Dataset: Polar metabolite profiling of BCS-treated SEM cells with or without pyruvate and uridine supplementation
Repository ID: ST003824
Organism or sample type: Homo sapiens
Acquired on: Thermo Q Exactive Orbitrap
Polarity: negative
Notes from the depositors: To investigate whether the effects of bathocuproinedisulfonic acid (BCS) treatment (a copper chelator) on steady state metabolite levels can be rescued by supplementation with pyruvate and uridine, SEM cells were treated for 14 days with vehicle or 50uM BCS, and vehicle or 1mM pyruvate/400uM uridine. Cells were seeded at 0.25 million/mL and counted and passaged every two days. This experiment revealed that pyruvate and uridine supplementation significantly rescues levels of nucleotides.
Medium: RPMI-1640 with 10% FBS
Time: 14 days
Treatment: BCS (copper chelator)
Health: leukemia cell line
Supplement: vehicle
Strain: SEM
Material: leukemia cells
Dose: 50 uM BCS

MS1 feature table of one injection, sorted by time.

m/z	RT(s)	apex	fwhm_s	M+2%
461.907	206	5.6e5	34	-
552.934	206	4.1e5	13	-
886.859	206	2.8e5	16	-
158.127	206	1.5e5	7	-
199.097	206	1.4e5	7	-
135.971	206	1.2e5	19	-
170.001	206	1.1e5	6	-
136.990	206	1.1e5	6	-
185.118	206	9.3e4	12	-
184.892	206	9.0e4	6	-
117.019	208	4.9e5	58	-
426.705	208	2.5e5	10	-
155.988	208	1.9e5	9	-
404.930	208	1.6e5	19	-
744.557	208	1.6e5	6	-
288.016	208	1.1e5	3	-
368.974	208	1.1e5	16	-
504.915	208	7.3e4	13	-
414.919	209	2.1e5	16	-
122.002	209	4.8e5	73	-
520.963	209	4.5e5	10	-
153.988	209	3.7e5	6	-
220.179	209	3.7e5	9	-
426.898	209	3.2e5	10	-
148.988	209	3.1e5	24	-
877.871	209	2.8e5	10	-
74.991	209	2.5e5	48	-
108.994	209	1.7e5	9	-
400.948	209	1.6e5	9	-
159.066	209	1.6e5	6	-
179.003	209	1.5e5	12	-
223.980	209	1.4e5	6	-
299.043	209	1.3e5	4	-
370.035	209	1.0e5	12	-
183.103	209	1.0e5	12	-
312.172	209	8.5e4	6	-
398.996	209	7.3e4	22	-
297.243	209	6.5e4	10	-
458.976	210	1.0e5	22	-
854.888	211	1.2e6	19	46
152.971	211	1.0e6	47	-
339.961	211	7.9e5	31	-
220.019	211	4.4e5	16	-
106.995	211	2.6e5	7	-
199.948	211	2.2e5	6	-
93.034	211	2.1e5	25	-
145.051	211	1.9e5	31	-
154.015	211	1.8e5	15	-
171.066	211	1.3e5	6	-
341.957	211	9.0e4	12	-
307.962	211	8.0e4	10	-
427.033	212	1.7e5	4	-
428.873	212	1.3e5	15	-
521.967	212	9.0e4	6	-
168.966	212	3.5e5	33	-
427.170	212	3.2e5	15	-
212.965	212	3.1e5	12	-
150.986	212	3.0e5	21	-
143.966	212	1.5e5	9	-
185.028	212	1.4e5	6	-
426.891	213	7.0e5	19	-
426.860	213	3.1e5	9	-
187.960	214	4.6e5	15	-
290.957	214	2.5e5	17	-
191.020	214	2.1e5	30	-
269.249	214	1.2e5	4	-
255.062	214	1.1e5	10	-
194.011	215	1.2e6	73	-
139.989	215	1.0e6	6	-
151.963	215	8.1e5	41	-
340.954	215	6.8e5	24	-
844.898	215	6.1e5	10	-
94.996	215	4.8e5	10	-
190.970	215	4.6e5	7	-
141.955	215	3.5e5	15	-
149.001	215	2.6e5	9	-
139.023	215	2.4e5	12	-
167.958	215	2.0e5	9	-
431.933	215	1.9e5	18	-
308.960	215	1.8e5	12	-
269.049	215	1.5e5	9	-
184.895	215	1.5e5	6	-
178.929	215	1.3e5	6	-
261.149	215	1.1e5	9	-
278.983	216	8.5e4	6	-
152.982	217	4.6e5	13	-
85.029	217	3.1e5	40	-
126.990	217	2.2e5	6	-
125.997	217	2.0e5	13	-
335.946	217	1.6e5	13	-
426.877	218	7.9e5	13	-
426.907	218	1.2e6	31	-
274.984	218	7.5e5	24	-
106.736	218	3.7e5	24	-
115.040	218	3.3e5	46	-
825.912	218	2.4e5	6	-
87.009	218	2.4e5	13	-
179.990	218	2.4e5	7	-
430.929	219	1.0e6	24	-
111.009	220	1.2e6	15	-
